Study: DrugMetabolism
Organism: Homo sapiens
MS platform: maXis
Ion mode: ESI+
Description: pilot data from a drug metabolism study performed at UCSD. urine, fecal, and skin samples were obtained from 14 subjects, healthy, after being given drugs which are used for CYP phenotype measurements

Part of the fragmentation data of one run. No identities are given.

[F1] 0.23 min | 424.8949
96.920 | 0.441
98.920 | 0.140
112.893 | 0.082
158.965 | 0.196
191.073 | 0.123
216.920 | 0.097
218.919 | 0.185
220.938 | 0.157
222.867 | 0.110
226.947 | 0.163
232.888 | 0.090
234.886 | 0.110
234.939 | 0.082
248.876 | 0.080
262.850 | 0.090
288.921 | 0.215
311.035 | 0.112
318.805 | 0.086
323.029 | 0.131
337.036 | 0.166
381.022 | 1.000
382.027 | 0.135

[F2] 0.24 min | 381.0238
82.941 | 0.057
96.922 | 0.171
138.906 | 0.080
145.001 | 0.062
149.992 | 0.057
164.929 | 0.090
196.867 | 0.075
199.986 | 0.224
200.853 | 0.067
203.052 | 1.000
204.012 | 0.051
206.891 | 0.070
207.047 | 0.052
214.888 | 0.057
217.988 | 0.059
233.015 | 0.067
254.826 | 0.116
256.820 | 0.088
256.861 | 0.060
323.023 | 0.062
337.042 | 0.127
381.025 | 0.930

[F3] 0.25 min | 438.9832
80.947 | 0.038
114.892 | 0.029
206.892 | 0.059
207.012 | 0.031
222.882 | 0.028
225.026 | 0.029
234.894 | 0.043
242.845 | 0.029
256.713 | 0.046
256.818 | 0.104
261.051 | 0.039
293.098 | 0.029
320.787 | 0.030
381.020 | 0.308
382.016 | 0.051
396.987 | 0.046
399.998 | 0.041
402.864 | 0.038
402.944 | 0.038
403.005 | 1.000
404.007 | 0.201
405.014 | 0.049

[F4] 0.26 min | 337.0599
96.921 | 0.010
132.002 | 0.042
146.015 | 0.025
160.030 | 0.012
164.029 | 0.009
175.042 | 0.022
178.009 | 0.019
182.043 | 0.008
189.060 | 0.009
203.050 | 0.009
203.075 | 0.050
204.022 | 0.102
217.051 | 0.019
221.045 | 0.010
221.087 | 0.013
233.049 | 0.046
235.065 | 0.017
247.066 | 0.025
279.052 | 0.096
280.056 | 0.012
293.075 | 0.016
337.061 | 1.000

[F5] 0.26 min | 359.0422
80.946 | 0.018
112.898 | 0.022
131.999 | 0.026
178.009 | 0.011
187.045 | 0.016
196.887 | 0.012
199.990 | 0.032
204.020 | 0.032
225.024 | 0.012
241.022 | 0.011
255.033 | 0.073
257.045 | 0.042
269.047 | 0.275
270.046 | 0.026
271.059 | 0.028
283.030 | 0.020
287.055 | 0.027
297.115 | 0.012
301.036 | 0.086
315.060 | 0.011
341.012 | 0.012
359.042 | 1.000

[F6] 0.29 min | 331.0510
96.920 | 0.021
157.066 | 0.024
162.206 | 0.027
181.068 | 0.016
182.009 | 0.023
183.042 | 0.032
199.082 | 0.025
213.051 | 0.023
215.084 | 0.024
223.038 | 0.034
225.055 | 0.039
241.069 | 0.030
243.075 | 0.047
252.033 | 0.039
261.073 | 0.021
269.040 | 0.055
287.052 | 0.172
288.057 | 0.061
292.831 | 0.021
303.040 | 0.029
305.069 | 0.107
331.051 | 1.000

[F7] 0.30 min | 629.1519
315.079 | 0.109
337.060 | 1.000
338.063 | 0.145
339.066 | 0.028
629.152 | 0.060

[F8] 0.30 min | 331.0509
111.009 | 0.023
124.009 | 0.028
153.027 | 0.021
170.046 | 0.023
203.054 | 0.026
207.041 | 0.035
215.066 | 0.022
217.087 | 0.029
218.049 | 0.026
225.054 | 0.137
233.049 | 0.023
241.041 | 0.027
243.063 | 0.151
251.030 | 0.050
259.037 | 0.027
261.073 | 0.024
269.040 | 0.035
287.049 | 0.133
289.159 | 0.022
305.066 | 0.120
329.037 | 0.028
331.050 | 1.000

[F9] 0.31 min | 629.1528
315.075 | 0.085
337.060 | 1.000
338.063 | 0.135
629.153 | 0.104

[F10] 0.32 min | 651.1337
269.043 | 0.042
315.078 | 1.000
316.084 | 0.097
337.065 | 0.031
359.042 | 0.833
360.042 | 0.107
403.007 | 0.062
651.134 | 0.312

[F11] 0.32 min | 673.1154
188.036 | 0.025
203.049 | 0.085
315.079 | 0.602
316.080 | 0.140
331.030 | 0.027
337.058 | 0.723
338.057 | 0.081
359.049 | 0.042
360.044 | 0.029
375.015 | 0.043
376.923 | 0.026
381.025 | 0.564
382.031 | 0.037
383.037 | 0.031
403.004 | 0.096
418.976 | 0.031
455.913 | 0.029
456.957 | 0.040
460.965 | 0.040
494.975 | 0.044
570.151 | 0.034
673.116 | 1.000

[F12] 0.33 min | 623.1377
207.040 | 0.050
229.913 | 0.034
243.067 | 0.034
287.052 | 0.105
305.064 | 0.048
315.080 | 0.064
331.048 | 1.000
331.942 | 0.032
332.051 | 0.148
333.049 | 0.085
337.062 | 0.124
349.048 | 0.084
350.065 | 0.032
415.967 | 0.069
455.998 | 0.043
477.991 | 0.117
478.984 | 0.037
495.999 | 0.036
540.006 | 0.274
541.005 | 0.032
558.018 | 0.129
623.139 | 0.384

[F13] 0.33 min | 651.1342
199.989 | 0.024
290.034 | 0.020
315.077 | 1.000
316.082 | 0.051
317.079 | 0.029
337.060 | 0.021
338.068 | 0.036
356.035 | 0.028
359.042 | 0.560
361.062 | 0.038
528.959 | 0.021
651.138 | 0.212

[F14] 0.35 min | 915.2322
293.066 | 0.113
293.102 | 0.293
314.946 | 0.129
315.080 | 1.000
316.079 | 0.235
331.048 | 0.598
332.053 | 0.145
333.047 | 0.183
337.059 | 0.170
353.026 | 0.138
384.960 | 0.106
422.663 | 0.132
539.946 | 0.113
551.062 | 0.183
554.024 | 0.113
623.128 | 0.675
624.144 | 0.277
630.494 | 0.109
645.122 | 0.161
736.930 | 0.125
742.040 | 0.119
746.514 | 0.103

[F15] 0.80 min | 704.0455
175.033 | 0.069
330.892 | 0.061
474.758 | 0.031
501.904 | 0.055
530.725 | 0.033
567.721 | 0.045
644.008 | 1.000
645.012 | 0.206
646.019 | 0.120

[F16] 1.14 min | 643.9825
190.043 | 0.839
218.967 | 0.710
220.934 | 0.742
314.915 | 0.839
316.913 | 0.774
331.957 | 0.774
397.000 | 0.871
431.777 | 0.710
440.846 | 0.645
454.958 | 0.839
462.900 | 0.774
470.887 | 1.000
570.903 | 1.000

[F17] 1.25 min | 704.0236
83.023 | 0.045
85.078 | 0.034
217.090 | 0.071
324.868 | 0.037
446.899 | 0.052
454.816 | 0.077
466.946 | 0.062
470.794 | 0.065
508.699 | 0.043
513.309 | 0.041
561.112 | 0.041
571.904 | 0.041
602.035 | 0.067
643.831 | 0.049
643.932 | 0.039
644.013 | 1.000
645.012 | 0.273
646.003 | 0.049
698.186 | 0.062

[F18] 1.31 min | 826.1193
146.056 | 0.090
185.100 | 0.097
188.069 | 0.328
189.077 | 0.061
205.094 | 0.379
249.059 | 0.068
250.063 | 0.066
325.021 | 0.068
413.974 | 0.075
415.967 | 0.075
475.989 | 0.073
499.017 | 0.080
536.006 | 0.097
622.034 | 1.000
644.008 | 0.080
654.909 | 0.075
689.905 | 0.073
696.108 | 0.075
702.861 | 0.083
726.905 | 0.073
738.948 | 0.066
745.963 | 0.066

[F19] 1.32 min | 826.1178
160.091 | 0.057
175.037 | 0.059
188.071 | 0.143
203.051 | 0.047
205.098 | 0.160
206.095 | 0.074
209.075 | 0.045
250.056 | 0.051
432.677 | 0.047
606.958 | 0.057
609.113 | 0.045
622.028 | 1.000
623.047 | 0.159
644.000 | 0.072
650.846 | 0.042
666.677 | 0.042
731.959 | 0.035
749.480 | 0.040
764.781 | 0.047
779.013 | 0.037
782.456 | 0.037
783.046 | 0.054

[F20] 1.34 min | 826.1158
205.093 | 0.387
205.121 | 0.070
207.106 | 0.086
401.758 | 0.086
403.003 | 0.105
411.977 | 0.051
455.998 | 0.065
499.048 | 0.054
540.000 | 0.083
551.740 | 0.075
566.974 | 0.056
621.941 | 0.054
622.029 | 1.000
623.034 | 0.285
643.985 | 0.070
644.305 | 0.043
664.060 | 0.054
732.907 | 0.070
766.904 | 0.102
801.044 | 0.065
816.628 | 0.056
824.323 | 0.083

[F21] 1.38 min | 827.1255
175.032 | 0.043
188.071 | 0.094
189.060 | 0.030
204.050 | 0.051
205.096 | 0.354
206.091 | 0.071
249.067 | 0.032
251.084 | 0.047
269.952 | 0.043
374.947 | 0.040
454.844 | 0.039
475.004 | 0.048
540.001 | 0.030
621.241 | 0.033
622.027 | 1.000
623.032 | 0.194
642.973 | 0.080
644.015 | 0.066
656.707 | 0.032
674.898 | 0.035
695.170 | 0.039
767.191 | 0.035

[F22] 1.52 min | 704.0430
341.000 | 0.028
341.884 | 0.045
433.014 | 0.031
472.673 | 0.048
492.872 | 0.054
503.866 | 0.027
520.828 | 0.030
526.883 | 0.043
550.862 | 0.040
567.894 | 0.033
570.279 | 0.066
576.793 | 0.031
610.985 | 0.027
643.697 | 0.024
643.866 | 0.040
644.010 | 1.000
644.282 | 0.049
645.007 | 0.120
646.036 | 0.028
665.094 | 0.051

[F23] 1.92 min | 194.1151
134.960 | 0.107
135.028 | 0.071
135.043 | 0.136
138.066 | 0.078
150.994 | 0.078
174.968 | 0.100
194.115 | 1.000

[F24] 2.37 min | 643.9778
83.021 | 0.953
175.030 | 1.000
255.145 | 0.535
319.960 | 0.744
329.017 | 0.768
410.932 | 0.512
428.781 | 0.651
462.906 | 0.419
498.922 | 0.675
501.607 | 0.861
527.193 | 0.768
539.066 | 0.698
548.865 | 0.838
584.792 | 0.558
622.035 | 0.535

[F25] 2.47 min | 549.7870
110.067 | 0.153
138.063 | 0.061
158.088 | 0.072
159.085 | 0.055
174.914 | 0.074
201.125 | 0.063
224.084 | 0.055
251.129 | 0.063
270.119 | 0.068
293.009 | 0.065
296.160 | 0.074
312.122 | 0.074
325.149 | 0.063
346.141 | 0.051
429.169 | 0.059
435.676 | 0.068
438.997 | 0.063
444.911 | 0.055
462.829 | 0.074
481.186 | 0.057
539.716 | 0.061
549.786 | 1.000

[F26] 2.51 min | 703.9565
84.042 | 0.085
145.046 | 0.056
173.138 | 0.108
175.031 | 0.132
186.078 | 0.083
204.086 | 0.155
216.917 | 0.058
274.091 | 0.309
297.957 | 0.065
327.207 | 0.065
389.021 | 0.076
406.812 | 0.070
457.177 | 0.067
521.266 | 0.110
555.299 | 0.061
566.365 | 0.083
580.826 | 0.094
581.998 | 0.074
637.331 | 0.070
643.919 | 0.067
644.013 | 1.000
645.016 | 0.345

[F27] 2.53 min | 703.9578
168.066 | 0.038
175.019 | 0.056
186.070 | 0.087
194.049 | 0.050
201.117 | 0.147
256.075 | 0.040
274.091 | 0.056
341.185 | 0.080
381.932 | 0.066
446.700 | 0.044
472.983 | 0.060
510.989 | 0.040
532.263 | 0.095
532.960 | 0.042
538.882 | 0.048
555.020 | 0.070
558.924 | 0.066
580.849 | 0.046
632.784 | 0.091
643.905 | 0.066
644.008 | 1.000
645.017 | 0.111

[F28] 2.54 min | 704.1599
154.047 | 0.052
173.133 | 0.041
193.051 | 0.082
201.129 | 0.125
228.124 | 0.052
274.096 | 0.041
389.006 | 0.043
420.862 | 0.065
420.951 | 0.041
466.115 | 0.069
498.925 | 0.058
542.994 | 0.047
560.036 | 0.054
564.852 | 0.077
586.857 | 0.037
586.940 | 0.049
622.785 | 0.047
628.335 | 0.041
644.011 | 1.000
645.015 | 0.077
662.819 | 0.047
667.890 | 0.073

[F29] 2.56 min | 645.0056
120.986 | 0.530
201.093 | 0.530
393.933 | 0.364
458.803 | 0.409
492.930 | 0.424
492.984 | 0.379
496.801 | 0.667
525.970 | 0.727
540.707 | 0.288
541.905 | 0.591
551.060 | 0.288
643.318 | 0.424
645.005 | 1.000

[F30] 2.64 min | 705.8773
169.136 | 0.052
202.122 | 0.061
254.145 | 0.044
293.104 | 0.039
297.200 | 0.056
347.199 | 0.061
420.732 | 0.044
442.218 | 0.047
455.750 | 0.039
484.772 | 0.060
491.283 | 0.106
494.223 | 0.039
496.587 | 0.044
520.281 | 0.080
594.647 | 0.062
638.007 | 0.054
644.011 | 1.000
645.013 | 0.220
655.364 | 0.084
700.341 | 0.043
703.917 | 0.091
705.875 | 0.047

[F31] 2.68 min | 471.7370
86.096 | 1.000
87.099 | 0.208
132.099 | 0.276
133.105 | 0.127
180.079 | 0.136
223.103 | 0.104
236.946 | 0.140
245.181 | 0.120
246.186 | 0.156
296.147 | 0.130
297.127 | 0.114
302.905 | 0.117
304.953 | 0.078
324.144 | 0.273
383.692 | 0.172
405.887 | 0.084
414.769 | 0.081
426.976 | 0.088
439.164 | 0.088
453.185 | 0.091
454.186 | 0.081
465.147 | 0.084

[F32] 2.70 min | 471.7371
86.097 | 0.366
87.098 | 0.500
110.068 | 0.232
132.103 | 0.805
133.105 | 0.390
205.010 | 0.378
210.925 | 0.305
221.042 | 0.317
245.187 | 0.488
301.033 | 0.427
324.144 | 0.622
325.102 | 0.232
325.144 | 0.439
331.018 | 0.329
338.903 | 0.317
354.877 | 0.244
366.888 | 0.500
397.176 | 0.841
400.000 | 0.342
400.822 | 0.402
428.958 | 0.683
453.337 | 1.000

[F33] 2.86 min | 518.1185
184.987 | 0.095
205.030 | 0.140
240.971 | 0.076
245.079 | 0.085
265.919 | 0.061
289.101 | 0.066
289.225 | 0.083
296.060 | 0.080
304.878 | 0.078
307.928 | 0.076
324.068 | 0.622
326.062 | 0.142
342.080 | 0.142
344.076 | 0.078
369.953 | 0.061
415.102 | 0.106
424.963 | 0.090
452.122 | 0.085
455.959 | 0.123
466.410 | 0.118
471.154 | 0.064
518.113 | 1.000

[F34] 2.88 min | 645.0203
161.029 | 0.424
226.788 | 0.439
237.065 | 0.515
275.145 | 0.349
292.027 | 0.439
302.974 | 0.379
337.065 | 0.606
348.837 | 0.515
355.094 | 0.485
362.088 | 0.470
368.822 | 0.318
371.823 | 0.439
390.080 | 0.303
404.833 | 0.500
408.913 | 0.409
428.843 | 0.318
436.926 | 0.379
507.084 | 0.303
554.993 | 0.742
582.089 | 0.394
600.844 | 0.606
645.018 | 1.000

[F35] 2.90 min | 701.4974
292.910 | 0.112
307.040 | 0.064
342.970 | 0.082
440.786 | 0.055
452.750 | 0.118
466.906 | 0.082
468.882 | 0.057
488.858 | 0.080
496.948 | 0.077
498.021 | 0.073
522.985 | 0.057
546.776 | 0.059
596.778 | 0.082
632.208 | 0.075
634.831 | 0.084
639.021 | 0.075
644.011 | 1.000
644.908 | 0.052
645.009 | 0.075
681.056 | 0.057
699.015 | 0.066
701.498 | 0.328

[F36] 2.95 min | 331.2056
135.063 | 0.120
147.116 | 0.173
155.085 | 0.093
170.121 | 0.110
193.122 | 0.077
197.071 | 0.120
211.144 | 0.080
212.084 | 0.090
216.100 | 0.083
232.983 | 0.073
240.087 | 0.070
241.095 | 0.123
255.115 | 0.087
261.068 | 0.070
283.108 | 0.217
284.850 | 0.097
293.198 | 0.080
301.108 | 0.153
318.836 | 0.140
329.192 | 0.077
329.208 | 0.107
331.208 | 1.000

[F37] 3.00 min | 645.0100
280.206 | 0.236
337.050 | 0.186
359.061 | 0.179
410.868 | 0.200
452.792 | 0.193
454.825 | 0.171
460.951 | 0.214
464.886 | 0.157
500.810 | 0.229
502.821 | 0.186
502.967 | 0.214
517.133 | 0.243
522.999 | 0.214
528.068 | 0.143
530.489 | 0.422
534.114 | 0.193
558.894 | 0.164
582.790 | 0.214
584.865 | 0.200
585.221 | 0.222
598.873 | 0.150
645.010 | 1.000

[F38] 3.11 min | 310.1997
85.028 | 0.335
121.097 | 0.144
165.094 | 0.104
248.898 | 0.067
251.128 | 0.211
254.973 | 0.121
258.941 | 0.077
275.097 | 0.070
286.041 | 0.077
310.204 | 1.000

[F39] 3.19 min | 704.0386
214.927 | 0.080
254.181 | 0.141
274.969 | 0.054
314.836 | 0.103
377.096 | 0.083
470.904 | 0.083
478.847 | 0.067
481.046 | 0.061
490.841 | 0.058
496.870 | 0.077
526.970 | 0.099
545.079 | 0.125
570.717 | 0.080
583.424 | 0.096
604.883 | 0.093
618.138 | 0.061
644.009 | 1.000
647.248 | 0.061
661.183 | 0.096
664.137 | 0.070
683.408 | 0.074
702.292 | 0.087

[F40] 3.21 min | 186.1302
82.921 | 0.055
89.044 | 0.093
125.975 | 0.060
127.092 | 0.388
128.098 | 0.073
133.099 | 0.075
144.995 | 0.085
145.105 | 0.238
163.114 | 1.000
164.115 | 0.043
181.122 | 0.198
181.944 | 0.080
182.121 | 0.078

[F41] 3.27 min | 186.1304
83.088 | 0.077
99.061 | 0.071
127.093 | 0.221
145.101 | 0.186
161.092 | 0.056
162.995 | 0.050
163.114 | 1.000
163.937 | 0.083
164.115 | 0.091
165.113 | 0.150
181.116 | 0.097

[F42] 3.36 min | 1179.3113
138.054 | 0.202
161.093 | 0.202
162.102 | 0.141
168.065 | 0.186
186.075 | 0.208
204.086 | 0.321
271.205 | 0.183
274.094 | 1.000
275.097 | 0.311
292.102 | 0.535
436.229 | 0.189
540.621 | 0.147
718.253 | 0.183
929.133 | 0.221
1126.090 | 0.260
1142.061 | 0.141
1146.957 | 0.154
1158.893 | 0.131
1173.078 | 0.321
1174.166 | 0.244
1177.507 | 0.340

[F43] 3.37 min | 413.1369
142.937 | 1.000
144.940 | 0.160
147.114 | 0.076
147.999 | 0.066
160.943 | 0.132
175.149 | 0.076
189.126 | 0.106
196.995 | 0.066
197.133 | 0.076
214.170 | 0.092
242.132 | 0.064
253.197 | 0.087
254.191 | 0.071
257.183 | 0.066
280.953 | 0.068
285.097 | 0.097
299.975 | 0.076
339.262 | 0.080
350.827 | 0.071
354.970 | 0.071
411.229 | 0.092
413.136 | 0.325

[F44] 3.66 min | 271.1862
151.109 | 0.027
171.045 | 0.058
195.129 | 0.046
249.984 | 0.064
255.177 | 0.030
269.101 | 0.028
271.189 | 1.000

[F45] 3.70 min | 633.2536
212.132 | 0.053
216.928 | 0.054
229.094 | 0.084
239.092 | 0.062
241.094 | 0.053
254.135 | 0.054
255.106 | 0.098
272.148 | 0.062
283.138 | 0.082
286.127 | 0.091
299.009 | 0.113
299.139 | 0.245
300.142 | 0.063
327.136 | 0.218
427.152 | 0.118
428.155 | 0.119
429.159 | 0.073
450.092 | 0.084
506.106 | 0.056
554.935 | 0.056
591.112 | 0.063
633.258 | 1.000

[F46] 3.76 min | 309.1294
83.019 | 0.053
131.068 | 0.022
174.881 | 0.051
180.017 | 0.040
192.941 | 0.045
229.144 | 0.032
248.804 | 0.027
276.871 | 0.038
287.011 | 0.030
307.195 | 0.081
309.130 | 1.000

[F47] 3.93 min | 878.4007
83.020 | 0.076
138.050 | 0.068
200.143 | 0.076
219.011 | 0.066
284.995 | 0.066
308.123 | 1.000
309.127 | 0.266
311.178 | 0.062
326.142 | 0.191
393.184 | 0.068
442.906 | 0.056
519.230 | 0.066
566.795 | 0.056
593.272 | 0.372
593.422 | 0.081
594.271 | 0.143
639.030 | 0.056
651.016 | 0.064
672.008 | 0.086
698.215 | 0.078
818.484 | 0.097
858.320 | 0.089

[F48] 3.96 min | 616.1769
145.021 | 0.246
218.923 | 0.305
225.933 | 0.415
269.939 | 0.271
288.934 | 0.229
306.764 | 0.254
306.971 | 0.263
313.152 | 0.339
371.052 | 0.254
406.832 | 0.280
414.975 | 0.381
452.209 | 0.263
478.919 | 0.466
487.759 | 0.288
498.927 | 0.280
516.308 | 0.237
538.783 | 0.254
539.995 | 0.551
543.010 | 0.271
568.180 | 0.254
586.910 | 0.254
616.183 | 1.000

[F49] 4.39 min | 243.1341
77.971 | 0.092
80.947 | 0.104
109.091 | 0.092
137.131 | 0.076
163.003 | 0.055
172.980 | 0.095
212.002 | 0.101
220.994 | 0.080
243.133 | 1.000

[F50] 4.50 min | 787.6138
107.031 | 0.067
184.071 | 1.000
195.069 | 0.051
273.140 | 0.069
339.220 | 0.044
393.742 | 0.048
472.897 | 0.063
475.059 | 0.042
515.259 | 0.048
528.779 | 0.081
540.012 | 0.071
542.069 | 0.051
544.136 | 0.067
560.188 | 0.048
569.670 | 0.069
596.318 | 0.083
617.772 | 0.077
655.289 | 0.046
688.554 | 0.057
728.928 | 0.067
730.080 | 0.046
771.609 | 0.051

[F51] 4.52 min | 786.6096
146.940 | 0.072
184.072 | 1.000
185.069 | 0.046
307.870 | 0.041
338.932 | 0.057
348.009 | 0.057
357.141 | 0.043
396.801 | 0.050
424.658 | 0.043
489.912 | 0.053
521.923 | 0.048
588.860 | 0.062
602.069 | 0.055
635.898 | 0.062
653.155 | 0.045
688.050 | 0.064
708.005 | 0.055
722.966 | 0.048
749.381 | 0.048
782.581 | 0.091
783.558 | 0.093
786.613 | 0.150

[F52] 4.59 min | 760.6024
120.081 | 0.064
125.000 | 0.059
153.090 | 0.048
172.034 | 0.044
184.072 | 1.000
186.078 | 0.088
336.168 | 0.066
347.304 | 0.062
419.193 | 0.046
420.179 | 0.053
492.969 | 0.062
514.304 | 0.070
568.691 | 0.064
595.018 | 0.083
639.508 | 0.059
657.933 | 0.072
695.580 | 0.050
698.174 | 0.079
716.618 | 0.073
739.421 | 0.051
758.577 | 0.106
758.622 | 0.046

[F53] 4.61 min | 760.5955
125.001 | 0.087
184.072 | 1.000
280.904 | 0.128
327.118 | 0.111
332.740 | 0.077
347.207 | 0.084
363.102 | 0.070
440.107 | 0.104
449.836 | 0.070
544.955 | 0.070
555.783 | 0.070
597.588 | 0.117
615.845 | 0.081
617.940 | 0.094
661.096 | 0.101
682.048 | 0.087
692.527 | 0.067
697.074 | 0.067
721.694 | 0.094
743.014 | 0.074
758.982 | 0.107
760.589 | 0.373

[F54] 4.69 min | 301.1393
98.068 | 0.043
111.077 | 0.064
126.050 | 0.052
149.130 | 0.060
177.154 | 0.070
179.170 | 0.058
193.087 | 0.058
200.199 | 0.066
205.191 | 0.068
241.214 | 0.114
245.062 | 0.089
247.242 | 0.095
261.126 | 0.083
263.232 | 0.035
265.248 | 0.074
299.087 | 0.060
299.353 | 0.043
301.143 | 1.000

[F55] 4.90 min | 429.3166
82.945 | 0.208
116.985 | 0.135
170.194 | 0.139
184.886 | 0.069
208.007 | 0.080
226.956 | 0.083
260.938 | 0.069
271.063 | 0.108
281.136 | 0.076
311.356 | 0.115
312.297 | 0.090
312.794 | 0.094
321.200 | 0.118
339.103 | 0.069
345.212 | 0.128
349.147 | 0.174
373.174 | 0.118
375.335 | 0.104
381.000 | 0.094
381.683 | 0.076
427.129 | 0.076
429.317 | 1.000

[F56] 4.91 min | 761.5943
124.993 | 0.045
184.071 | 1.000
185.073 | 0.093
286.874 | 0.033
314.020 | 0.048
343.226 | 0.046
384.765 | 0.029
393.930 | 0.040
404.766 | 0.033
415.811 | 0.045
424.973 | 0.042
427.709 | 0.031
438.985 | 0.040
487.174 | 0.030
516.098 | 0.045
537.132 | 0.041
686.006 | 0.044
692.668 | 0.040
741.963 | 0.052
758.573 | 0.052
759.619 | 0.034
761.588 | 0.164

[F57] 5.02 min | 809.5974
86.095 | 0.306
184.039 | 0.110
184.071 | 1.000
200.955 | 0.094
302.015 | 0.102
320.838 | 0.235
437.181 | 0.098
494.256 | 0.090
530.123 | 0.090
568.850 | 0.106
622.539 | 0.094
624.003 | 0.118
625.510 | 0.126
627.507 | 0.090
652.128 | 0.110
661.451 | 0.106
701.154 | 0.098
744.938 | 0.180
749.513 | 0.341
750.505 | 0.106
763.005 | 0.110
809.586 | 0.780

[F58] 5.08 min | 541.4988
80.945 | 0.044
135.109 | 0.104
143.017 | 0.075
280.236 | 0.062
301.214 | 0.044
311.303 | 0.051
312.323 | 0.068
327.289 | 0.049
331.301 | 0.064
347.158 | 0.031
423.241 | 0.038
437.239 | 0.038
446.717 | 0.040
464.326 | 0.040
469.348 | 0.040
473.271 | 0.053
485.111 | 0.033
523.491 | 0.044
538.400 | 0.064
539.285 | 0.033
539.386 | 0.053
541.503 | 1.000

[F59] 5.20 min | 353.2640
75.027 | 0.078
77.006 | 0.110
85.100 | 0.057
95.016 | 0.108
98.869 | 0.044
99.061 | 0.048
125.979 | 0.042
130.076 | 0.048
131.087 | 0.044
135.087 | 0.044
149.102 | 0.058
201.157 | 0.047
272.877 | 0.050
293.275 | 0.048
295.283 | 0.057
313.289 | 0.205
331.300 | 0.623
332.307 | 0.154
335.271 | 0.047
349.312 | 0.067
351.239 | 0.044
353.265 | 1.000

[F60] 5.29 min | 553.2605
137.054 | 0.066
179.109 | 0.074
213.108 | 0.074
232.153 | 0.071
300.200 | 0.066
365.196 | 0.071
371.295 | 0.079
380.726 | 0.092
381.660 | 0.110
419.177 | 0.077
442.243 | 0.071
490.305 | 0.077
493.440 | 0.082
510.957 | 0.089
517.379 | 0.087
519.441 | 0.069
521.432 | 0.079
535.295 | 0.074
550.452 | 0.117
550.622 | 0.469
551.634 | 0.186
553.254 | 1.000
